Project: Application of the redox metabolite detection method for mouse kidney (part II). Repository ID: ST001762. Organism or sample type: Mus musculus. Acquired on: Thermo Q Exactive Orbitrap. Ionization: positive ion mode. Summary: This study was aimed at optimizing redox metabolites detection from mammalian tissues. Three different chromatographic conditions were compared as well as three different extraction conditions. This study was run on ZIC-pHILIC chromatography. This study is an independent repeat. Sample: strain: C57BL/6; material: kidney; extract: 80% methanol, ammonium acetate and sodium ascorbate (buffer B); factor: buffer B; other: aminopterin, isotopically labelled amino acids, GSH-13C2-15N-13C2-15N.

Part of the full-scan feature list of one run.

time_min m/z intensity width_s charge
4.19 322.295 9.2e4 39 -
4.19 261.242 9.0e4 93 -
4.19 112.076 8.8e4 25 -
4.19 324.091 8.4e4 15 -
4.19 282.142 7.3e4 12 -
4.19 236.113 6.7e4 52 -
4.22 340.102 2.2e5 24 -
4.22 135.026 2.2e5 13 -
4.22 191.041 1.9e5 9 -
4.22 204.087 1.7e5 49 -
4.22 183.078 8.8e4 52 -
4.22 931.850 8.4e4 27 -
4.24 160.133 4.5e5 21 -
4.24 240.071 2.8e5 24 -
4.24 258.073 2.3e5 21 -
4.24 260.019 1.1e5 39 -
4.24 361.208 9.7e4 25 -
4.24 435.300 7.0e4 13 -
4.26 242.099 8.5e5 24 1
4.26 157.097 3.0e5 22 -
4.26 184.097 2.2e5 19 -
4.26 267.008 2.1e5 21 -
4.26 369.149 1.8e5 21 -
4.26 221.031 1.4e5 47 -
4.26 903.820 1.3e5 65 -
4.26 246.114 8.7e4 19 -
4.29 202.107 4.1e5 22 -
4.29 245.026 1.1e5 27 -
4.29 144.175 9.6e4 22 -
4.29 178.131 8.1e4 105 -
4.29 308.127 7.5e4 27 -
4.29 180.087 6.9e4 19 -
4.29 196.133 6.5e4 12 -
4.31 265.175 2.1e5 22 -
4.31 274.164 8.4e4 27 -
4.31 282.191 8.3e4 27 -
4.31 312.191 7.5e4 28 -
4.31 255.097 7.3e4 22 -
4.34 240.035 2.2e5 18 -
4.34 220.109 1.6e5 19 -
4.34 276.126 1.5e5 31 -
4.34 112.050 1.4e5 22 -
4.34 381.187 1.3e5 31 -
4.34 288.101 1.1e5 24 -
4.34 431.384 9.4e4 18 -
4.34 182.056 8.4e4 15 -
4.34 285.093 8.3e4 19 -
4.34 266.116 7.9e4 16 -
4.36 366.140 2.2e5 22 -
4.36 121.966 9.1e4 96 -
4.36 144.927 9.0e4 28 -
4.36 279.094 8.4e4 9 -
4.36 74.098 7.5e4 24 -
4.36 117.091 7.4e4 27 -
4.36 438.379 7.4e4 25 -
4.36 226.097 6.7e4 24 -
4.36 354.176 6.7e4 10 -
4.39 339.264 3.5e5 170 -
4.39 177.105 3.3e5 33 -
4.39 238.038 3.3e5 58 -
4.39 215.102 2.9e5 45 -
4.39 259.201 2.8e5 34 -
4.39 161.056 2.4e5 19 -
4.39 258.108 2.3e5 21 -
4.39 271.092 2.2e5 18 -
4.39 360.212 1.6e5 30 -
4.39 240.170 1.2e5 36 -
4.39 172.080 1.2e5 28 -
4.39 282.982 9.9e4 18 -
4.39 333.147 8.9e4 19 -
4.39 316.150 8.5e4 33 -
4.39 222.023 8.3e4 30 -
4.39 357.283 7.0e4 7 -
4.41 228.196 3.9e5 194 -
4.41 192.032 2.1e5 52 -
4.41 136.056 1.6e5 15 -
4.41 538.163 1.0e5 83 -
4.41 204.106 7.8e4 18 -
4.41 136.105 7.5e4 80 -
4.46 143.081 5.5e5 19 -
4.46 355.172 9.9e4 12 -
4.49 203.102 6.7e5 24 -
4.49 137.059 5.0e5 19 -
4.49 157.170 3.9e5 49 -
4.49 130.050 1.7e5 28 -
4.49 277.048 1.6e5 30 -
4.49 119.035 1.3e5 22 -
4.49 448.118 1.3e5 22 -
4.49 89.060 7.2e4 16 -
4.51 113.060 8.7e4 73 -
4.51 488.358 6.9e4 9 -
4.54 128.953 1.5e5 25 -
4.54 380.241 9.4e4 123 -
4.54 191.066 8.7e4 21 -
4.56 446.121 3.5e5 28 1
4.56 297.180 2.7e5 27 -
4.56 139.042 1.8e5 18 -
4.56 136.067 1.5e5 16 -
4.56 414.198 1.0e5 25 -
4.59 199.071 3.1e5 19 -
4.59 240.134 1.8e5 30 -
4.59 260.149 1.6e5 27 -
4.59 249.120 1.3e5 10 -
4.59 448.175 1.0e5 34 -
4.59 532.384 8.6e4 30 -
4.59 139.123 7.8e4 43 -
4.61 412.163 1.0e5 21 -
4.61 74.098 9.6e4 16 -
4.61 105.954 7.8e4 37 -
4.61 347.226 6.5e4 15 -
4.64 141.113 1.9e5 21 -
4.64 344.207 1.6e5 28 -
4.64 246.062 1.4e5 34 -
4.64 115.087 8.5e4 22 -
4.64 126.022 7.7e4 13 -
4.66 263.069 3.6e5 33 -
4.66 182.030 3.3e5 21 -
4.66 190.033 2.4e5 22 -
4.66 440.089 2.3e5 25 -
4.66 192.086 1.9e5 15 -
4.66 245.149 1.9e5 34 -
4.66 138.055 1.8e5 25 -
4.66 215.139 1.5e5 34 -
4.66 250.110 1.4e5 25 -
4.66 192.102 1.2e5 21 -
4.66 132.011 9.7e4 34 -
4.66 228.030 9.5e4 16 -
4.66 244.190 8.0e4 37 -
4.66 239.064 7.8e4 16 -
4.66 358.980 6.8e4 9 -
4.69 146.081 2.6e5 22 -
4.69 152.022 1.6e5 21 -
4.69 218.149 1.6e5 10 -
4.69 142.032 1.5e5 22 -
4.69 361.139 1.4e5 27 -
4.69 215.048 1.3e5 21 -
4.69 366.152 7.9e4 10 -
4.69 200.184 7.6e4 27 -
4.69 177.148 7.2e4 43 -
4.69 196.133 6.8e4 13 -
4.71 136.048 4.9e5 18 -
4.71 279.131 2.0e5 18 -
4.71 178.053 1.7e5 34 -
4.71 149.117 9.3e4 127 -
4.71 350.326 9.0e4 118 -
4.71 253.093 8.3e4 15 -
4.71 232.129 7.7e4 18 -
4.71 460.074 7.6e4 9 -
4.74 146.117 7.1e5 22 -
4.74 339.141 5.8e5 16 -
4.74 115.063 4.2e5 18 -
4.74 285.155 4.0e5 27 -
4.74 189.041 3.9e5 19 -
4.74 457.221 1.5e5 30 -
4.74 85.028 1.0e5 25 -
4.74 86.071 1.0e5 15 -
4.74 441.093 7.6e4 7 -
4.74 155.118 7.2e4 25 -
4.76 180.032 1.9e5 21 -
4.76 227.085 1.2e5 21 -
4.76 247.166 8.7e4 86 -
4.79 156.065 2.0e5 25 -
4.79 166.078 1.8e5 19 -
4.79 228.122 8.3e4 9 -
4.79 449.367 7.7e4 10 -
4.81 438.092 7.6e5 25 1
4.81 454.066 2.3e5 24 1
4.81 408.273 1.1e5 144 -
4.81 434.145 1.0e5 21 -
4.81 340.144 8.6e4 18 -
4.81 114.034 7.2e4 12 -
4.83 226.082 1.0e6 22 -
4.83 248.064 2.6e5 15 -
4.83 129.066 1.8e5 18 -
4.83 210.050 1.5e5 25 -
4.83 518.322 1.3e5 18 -
4.83 285.051 1.2e5 40 -
4.83 463.147 7.1e4 43 -
4.83 156.138 7.0e4 22 -
4.86 103.054 2.4e5 19 -
4.86 242.066 2.3e5 21 -
4.86 242.222 1.7e5 70 -
4.86 120.085 8.5e4 10 -
4.86 107.049 7.9e4 10 -
4.86 829.553 6.6e4 12 -
4.88 241.154 8.5e5 24 1
4.88 255.145 4.0e5 30 -
4.88 449.010 9.8e4 9 -
4.88 282.221 8.2e4 48 -
4.88 488.358 8.0e4 9 -
4.88 380.117 7.5e4 13 -
4.88 555.092 7.1e4 15 -
4.88 306.300 6.5e4 15 -
4.91 298.114 9.7e5 21 1
4.91 234.077 6.6e5 18 -
4.91 318.191 6.4e5 25 1
4.91 283.032 6.2e5 13 -
4.91 284.196 6.1e5 164 -
4.91 250.051 4.9e5 16 -
4.91 181.053 3.6e5 21 -
4.91 149.060 3.3e5 22 -
4.91 454.119 3.1e5 18 -
4.91 175.110 3.0e5 18 -
4.91 371.032 2.7e5 15 -
4.91 305.014 2.3e5 25 -
4.91 213.098 2.1e5 104 -
4.91 158.111 1.7e5 18 -
4.91 302.171 1.4e5 16 -
4.91 264.038 1.1e5 22 -
4.91 317.207 1.1e5 25 -
4.91 757.556 9.6e4 10 -
4.91 128.101 9.5e4 13 -
4.91 364.136 9.1e4 40 -
4.91 317.149 8.9e4 81 -
4.91 470.094 8.9e4 12 -
4.91 174.076 8.7e4 42 -
4.91 303.116 7.8e4 19 -
4.91 290.134 6.7e4 24 -
4.91 177.148 6.7e4 43 -
4.93 129.105 1.1e6 19 -
4.93 131.049 2.8e5 18 -
4.93 150.076 2.6e5 22 -
4.93 533.111 2.4e5 18 -
4.93 207.159 1.8e5 158 -
4.93 478.147 1.8e5 13 -
4.93 511.128 1.8e5 10 -
4.93 725.556 1.6e5 15 1
4.93 167.083 1.5e5 19 -
4.93 138.102 1.4e5 21 -
4.93 272.149 1.3e5 31 -
4.93 278.117 1.1e5 37 -
4.93 261.121 8.7e4 22 -
4.93 290.123 8.0e4 13 -
4.93 815.575 7.9e4 18 -
4.93 91.054 7.0e4 16 -
4.93 269.074 6.6e4 10 -
4.96 223.069 1.7e5 18 -
4.96 180.110 8.9e4 98 -
4.96 192.138 8.1e4 46 -
4.96 417.040 7.5e4 56 -
4.96 166.143 6.7e4 21 -
4.98 201.087 7.5e5 34 1
4.98 146.980 6.6e5 160 -
4.98 138.043 6.4e5 6 -
4.98 118.086 6.1e5 7 -
4.98 250.104 2.3e5 25 -
4.98 230.158 1.9e5 22 -
4.98 294.154 1.6e5 24 -
4.98 344.089 1.3e5 16 -
4.98 360.069 1.2e5 24 -
4.98 169.134 1.1e5 68 -
4.98 114.038 1.1e5 21 -
4.98 114.055 1.1e5 44 -
4.98 403.097 1.1e5 10 -
4.98 139.123 9.0e4 25 -
4.98 311.022 7.6e4 27 -
4.98 438.379 7.4e4 50 -
5.01 338.087 7.7e5 24 1
5.01 202.180 6.0e5 326 -
5.01 289.040 4.7e5 25 -
5.01 246.110 3.4e5 22 -
5.01 330.059 3.0e5 24 -
5.01 208.100 2.4e5 21 -
5.01 193.101 2.1e5 22 -
5.01 171.138 2.1e5 188 -
5.01 301.139 1.7e5 21 -
5.01 303.191 1.6e5 37 -
5.01 489.086 1.4e5 12 -
5.01 366.131 1.2e5 12 -
5.01 294.227 1.1e5 133 -
5.01 126.066 9.1e4 24 -
5.03 322.106 2.7e5 22 -
5.03 277.199 2.0e5 113 -
5.03 312.152 1.9e5 12 -
5.03 221.059 1.6e5 33 -
5.03 328.011 1.2e5 145 -
5.03 247.092 9.6e4 43 -
5.03 233.149 9.5e4 21 -
5.03 131.089 8.2e4 25 -
5.06 137.039 9.3e5 19 -
5.06 139.098 3.0e5 18 -
5.06 98.984 1.1e5 12 -
5.06 252.053 1.1e5 30 -
5.06 105.954 7.0e4 15 -
5.06 376.060 6.6e4 27 -
5.08 289.175 4.8e5 24 -
5.08 205.133 2.0e5 25 -
5.08 361.366 1.2e5 145 -
5.08 203.183 1.0e5 151 -
5.08 242.113 9.2e4 15 -
5.08 115.075 8.9e4 30 -
5.08 538.163 8.3e4 47 -
5.08 159.149 8.3e4 16 -
5.08 135.080 6.7e4 7 -
5.11 253.118 1.4e5 25 -
5.11 246.133 1.0e5 21 -
5.11 112.076 7.2e4 16 -
5.11 90.091 6.5e4 21 -
5.13 137.003 4.1e5 7 -
5.13 127.015 2.3e5 24 -
5.13 139.052 2.1e5 18 -
5.13 404.142 9.8e4 24 -
5.13 137.027 9.6e4 15 -
5.13 153.091 8.3e4 35 -
5.13 167.107 6.6e4 18 -
5.15 164.037 3.8e5 22 -
5.15 137.054 2.7e5 18 -
5.15 316.211 1.8e5 24 -
5.15 434.334 1.3e5 144 -
5.15 437.345 1.1e5 46 -
5.15 213.160 8.3e4 58 -
5.15 241.112 7.5e4 13 -
5.15 312.167 7.2e4 25 -
5.18 247.128 4.6e5 25 -
5.18 229.118 4.5e5 27 -
5.18 130.122 4.4e5 15 -
5.18 379.238 3.0e5 164 -
5.18 148.060 2.9e5 37 -
5.18 172.115 2.5e5 197 -
5.18 205.118 1.7e5 38 -
5.18 200.092 1.7e5 22 -
5.18 236.022 1.4e5 27 -
5.18 120.066 1.2e5 24 -
5.18 245.016 1.0e5 12 -
5.18 245.998 1.0e5 24 -
5.18 532.384 9.9e4 47 -
5.18 340.267 9.9e4 62 -
5.18 232.169 8.1e4 19 -
5.18 213.123 7.1e4 40 -
5.18 125.096 7.1e4 10 -
5.18 136.038 7.0e4 9 -
5.18 139.061 6.9e4 12 -
5.18 144.927 6.9e4 13 -
5.18 298.097 6.7e4 21 -
5.20 196.060 4.0e5 24 -
5.20 223.034 3.8e5 24 -
5.20 184.024 2.8e5 18 -
5.20 239.994 1.8e5 12 -
5.20 352.124 1.4e5 7 -
5.20 110.035 8.8e4 13 -
5.20 173.165 7.9e4 44 -
5.20 241.992 7.3e4 18 -
5.20 196.133 7.0e4 43 -
5.20 215.158 6.9e4 34 -
5.20 290.123 6.8e4 9 -
5.20 848.769 6.6e4 10 -
5.23 146.027 3.0e5 27 -
5.23 119.035 2.9e5 21 -
5.23 183.101 2.9e5 21 -
5.23 210.135 2.0e5 13 -
5.23 189.087 2.0e5 21 -
5.23 292.186 1.7e5 25 -
5.23 303.071 1.6e5 21 -
5.23 113.107 1.1e5 21 -
5.23 115.964 8.9e4 38 -
5.23 231.097 8.6e4 13 -
5.23 180.102 6.7e4 27 -
5.23 866.194 6.6e4 24 -
5.25 137.050 1.1e6 12 -
5.25 121.028 5.1e5 22 -
5.25 137.056 2.8e5 12 -
5.25 112.051 2.8e5 21 -
5.25 174.128 1.6e5 203 -
5.25 245.186 1.1e5 31 -
5.25 155.118 7.8e4 32 -
5.28 169.097 2.1e5 21 -
5.28 317.048 8.8e4 7 -
5.28 117.091 7.5e4 47 -
5.30 86.096 6.6e5 6 -
5.30 137.088 2.5e5 7 -
5.30 228.097 2.5e5 25 -
5.30 175.999 1.1e5 28 -
5.30 225.146 1.0e5 24 -
5.30 466.264 8.2e4 27 -
5.30 73.065 7.8e4 28 -
5.30 307.151 6.7e4 18 -
5.33 448.363 3.1e5 194 1
5.33 320.206 2.9e5 18 -
5.33 244.111 2.3e5 19 -
5.33 196.984 1.4e5 21 -
5.33 143.154 1.3e5 44 -
5.33 344.582 1.2e5 22 -
5.33 197.078 1.2e5 12 -
5.33 384.068 1.1e5 22 -
5.33 255.134 8.4e4 24 -
5.33 732.119 8.0e4 27 -
5.33 684.202 7.3e4 30 -
5.33 308.279 7.0e4 13 -
5.33 192.138 6.8e4 27 -
5.35 181.009 4.2e5 19 -
5.35 296.063 2.6e5 16 -
5.35 328.175 2.2e5 24 -
5.35 364.136 1.7e5 16 -
5.35 89.107 1.7e5 30 -
5.35 922.219 1.2e5 19 -
5.35 269.110 1.2e5 12 -
5.35 202.991 8.9e4 16 -
5.35 205.086 8.6e4 12 -
5.35 116.107 7.9e4 37 -
5.38 240.109 5.2e5 27 -
